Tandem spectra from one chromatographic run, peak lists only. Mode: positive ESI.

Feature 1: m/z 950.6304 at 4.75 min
strong (>30%): 950.628
medium (5-30%): 259.170 821.484 765.415 709.347 747.410 803.471 621.305 859.536
weak (<5%): 915.599 691.355 543.290 599.359 841.535 897.590 877.519 709.385 638.349 565.245 415.184 203.106 877.551 221.117 729.394 471.240 509.194 527.306 933.592 655.423 765.369 638.332

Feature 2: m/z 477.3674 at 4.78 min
strong (>30%): 59.063 477.366
medium (5-30%): 436.299 335.181
weak (<5%): 460.285

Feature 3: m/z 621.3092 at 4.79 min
strong (>30%): 621.307 509.184 565.247
medium (5-30%): 453.122 335.177 279.115 223.052 271.206 433.153
weak (<5%): 397.060 215.143 297.126 243.173 241.063 241.195 213.163 619.320 377.091 159.080

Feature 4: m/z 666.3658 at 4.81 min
strong (>30%): 621.307 666.367
medium (5-30%): 509.186 565.248
weak (<5%): 453.120 335.176 433.154

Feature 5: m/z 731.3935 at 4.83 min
strong (>30%): 731.393 111.092
medium (5-30%): 643.279 184.069
weak (<5%): 713.513 184.082 714.559 643.311

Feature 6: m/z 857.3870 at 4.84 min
strong (>30%): 237.082 857.382
medium (5-30%): 195.035

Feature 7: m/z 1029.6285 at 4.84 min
strong (>30%): 643.289 1029.627
medium (5-30%): 622.310 621.309
weak (<5%): 638.329 409.330 639.332

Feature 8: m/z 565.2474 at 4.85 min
strong (>30%): 565.247 509.183
medium (5-30%): 453.119 223.051 279.113 335.179
weak (<5%): 271.206 397.057 413.325 241.062 215.143 297.127 431.333 205.039 159.083

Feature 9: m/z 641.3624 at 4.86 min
strong (>30%): 624.317
medium (5-30%): 512.193 568.253 511.189
weak (<5%): 623.316 567.252 456.129 455.129 510.190

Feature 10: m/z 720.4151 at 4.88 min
strong (>30%): 720.412
medium (5-30%): 100.112 621.307
weak (<5%): 184.073 185.076 83.087 702.564

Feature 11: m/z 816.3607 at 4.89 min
strong (>30%): 195.036
medium (5-30%): 196.038 116.969
weak (<5%): 643.300

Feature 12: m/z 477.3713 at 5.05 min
strong (>30%): 477.365 59.063
weak (<5%): 459.378 251.058 445.369 195.036 417.166

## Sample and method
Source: Homo sapiens
Material: fasted plasma
Clinical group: healthy control
Method: positive mode QTOF
Dataset: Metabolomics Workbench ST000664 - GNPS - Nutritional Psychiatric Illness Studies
